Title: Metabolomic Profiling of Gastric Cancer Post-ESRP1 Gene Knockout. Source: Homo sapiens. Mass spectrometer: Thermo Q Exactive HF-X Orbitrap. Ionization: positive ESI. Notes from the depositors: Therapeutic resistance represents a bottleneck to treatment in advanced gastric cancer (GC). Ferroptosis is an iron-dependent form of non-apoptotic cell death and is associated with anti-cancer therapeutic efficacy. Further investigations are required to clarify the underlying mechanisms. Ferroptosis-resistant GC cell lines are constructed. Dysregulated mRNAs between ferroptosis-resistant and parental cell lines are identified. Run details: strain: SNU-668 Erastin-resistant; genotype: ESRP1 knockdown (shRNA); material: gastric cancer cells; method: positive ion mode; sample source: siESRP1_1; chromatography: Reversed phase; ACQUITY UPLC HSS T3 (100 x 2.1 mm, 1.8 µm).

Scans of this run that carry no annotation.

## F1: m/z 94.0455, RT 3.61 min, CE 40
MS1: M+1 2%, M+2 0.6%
62.024 425; 63.023 49; 71.030 1000; 72.028 145; 80.035 43; 82.014 71

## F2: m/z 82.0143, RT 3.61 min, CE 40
55.055 112; 62.024 531; 71.030 1000; 82.014 132

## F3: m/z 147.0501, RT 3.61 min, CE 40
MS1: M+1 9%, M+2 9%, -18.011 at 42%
70.980 358; 86.993 1000; 91.053 406; 105.004 798; 119.085 397

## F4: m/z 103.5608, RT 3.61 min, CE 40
58.066 81; 60.082 57; 61.085 41; 62.024 403; 71.030 1000; 72.028 129; 80.035 90; 82.014 267; 83.016 41; 84.960 43; 95.050 53; 100.024 340; 101.026 41

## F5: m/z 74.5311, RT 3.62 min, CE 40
56.050 175; 56.965 71; 57.034 213; 62.024 67; 62.525 344; 63.023 275; 71.029 184; 71.530 1000; 72.028 881

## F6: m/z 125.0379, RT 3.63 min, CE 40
84.012 124; 84.960 1000; 97.095 80; 98.100 68; 102.022 243; 106.073 205; 107.079 282; 108.045 122; 120.033 74

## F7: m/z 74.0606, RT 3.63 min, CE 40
56.050 41; 57.034 35; 62.024 348; 62.525 51; 63.023 42; 71.030 815; 71.530 141; 72.028 118; 74.060 1000

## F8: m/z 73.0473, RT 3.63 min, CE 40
55.055 191; 61.011 66; 62.024 428; 62.525 55; 71.030 1000; 71.530 110; 73.047 329

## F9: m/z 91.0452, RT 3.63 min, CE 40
56.965 462; 62.024 68; 65.039 227; 66.023 69; 70.998 49; 71.030 155; 72.937 77; 73.047 1000; 74.048 41; 82.014 275

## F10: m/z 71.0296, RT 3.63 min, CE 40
53.003 51; 54.035 45; 55.055 508; 57.058 99; 62.024 414; 62.525 59; 71.030 1000

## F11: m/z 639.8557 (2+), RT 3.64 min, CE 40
129.102 245; 171.113 355; 180.113 309; 181.096 876; 208.107 656; 209.089 305; 327.129 486; 488.246 329; 506.265 243; 527.297 374; 630.849 1000; 631.350 562; 657.356 886; 756.425 314

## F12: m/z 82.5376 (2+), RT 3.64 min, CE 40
55.055 131; 62.024 515; 62.525 86; 63.023 72; 71.030 1000; 71.530 189; 72.028 142; 100.025 121

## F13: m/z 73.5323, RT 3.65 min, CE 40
55.055 147; 56.050 52; 61.011 50; 62.024 380; 62.525 63; 63.023 45; 71.030 1000; 71.530 152; 72.028 104

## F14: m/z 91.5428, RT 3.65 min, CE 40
56.965 96; 65.039 241; 66.022 53; 71.029 218; 72.938 89; 73.047 1000; 74.046 81; 75.028 47; 82.014 313

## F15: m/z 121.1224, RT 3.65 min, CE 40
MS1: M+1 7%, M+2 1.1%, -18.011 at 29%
65.039 457; 79.055 326; 91.054 343; 93.070 453; 104.058 1000; 107.073 448

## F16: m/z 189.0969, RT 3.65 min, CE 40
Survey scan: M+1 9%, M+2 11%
68.983 550; 69.983 58; 86.993 1000; 87.994 130; 105.003 792; 106.005 100; 123.013 54; 147.050 334; 148.051 65; 165.061 56

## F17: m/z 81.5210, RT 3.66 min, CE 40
62.024 519; 71.030 1000; 79.055 73

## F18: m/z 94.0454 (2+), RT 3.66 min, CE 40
62.024 476; 62.525 75; 63.023 61; 71.030 1000; 71.530 192; 72.028 139; 80.035 41; 82.014 70; 100.024 78

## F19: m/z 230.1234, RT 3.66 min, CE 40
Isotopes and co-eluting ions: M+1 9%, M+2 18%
68.983 545; 84.959 215; 86.993 987; 105.003 632; 128.020 530; 147.051 1000; 190.987 210

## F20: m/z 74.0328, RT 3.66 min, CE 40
62.024 363; 62.525 62; 63.022 54; 71.030 1000; 71.530 158; 72.028 158

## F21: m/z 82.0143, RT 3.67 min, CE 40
55.055 122; 62.024 542; 71.030 1000; 82.014 142

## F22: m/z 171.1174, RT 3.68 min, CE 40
68.983 262; 69.983 528; 70.980 527; 86.993 352; 87.994 884; 88.990 770; 105.003 266; 106.004 650; 107.001 615; 111.010 181; 125.112 1000; 129.021 423; 130.017 438; 148.052 204

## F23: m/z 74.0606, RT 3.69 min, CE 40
56.050 29; 62.024 294; 62.525 48; 63.023 42; 71.030 719; 71.530 145; 72.028 120; 74.060 1000

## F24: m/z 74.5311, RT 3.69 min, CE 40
56.050 169; 56.966 58; 57.034 194; 58.029 101; 62.525 366; 63.023 318; 71.030 90; 71.530 1000; 72.028 861

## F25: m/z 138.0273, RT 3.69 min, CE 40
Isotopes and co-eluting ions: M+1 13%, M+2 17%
65.011 247; 69.034 1000; 103.053 283; 115.011 502

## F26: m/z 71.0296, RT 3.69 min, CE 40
53.003 75; 55.055 560; 57.058 158; 62.024 404; 62.525 59; 63.023 47; 71.030 1000

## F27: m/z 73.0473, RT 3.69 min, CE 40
55.055 170; 61.011 62; 62.024 451; 62.525 61; 71.030 1000; 71.530 135; 73.047 287

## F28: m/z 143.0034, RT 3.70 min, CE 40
60.951 585; 60.996 325; 98.097 318; 101.024 243; 101.977 385; 118.042 184; 119.037 227; 119.988 1000; 137.998 377

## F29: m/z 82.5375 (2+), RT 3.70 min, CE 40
55.055 133; 62.024 518; 62.525 90; 63.023 66; 71.030 1000; 71.530 195; 72.028 134; 100.025 124

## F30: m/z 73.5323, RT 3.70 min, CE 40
55.055 142; 61.011 58; 62.024 449; 62.525 50; 71.030 1000; 71.530 193; 72.028 117
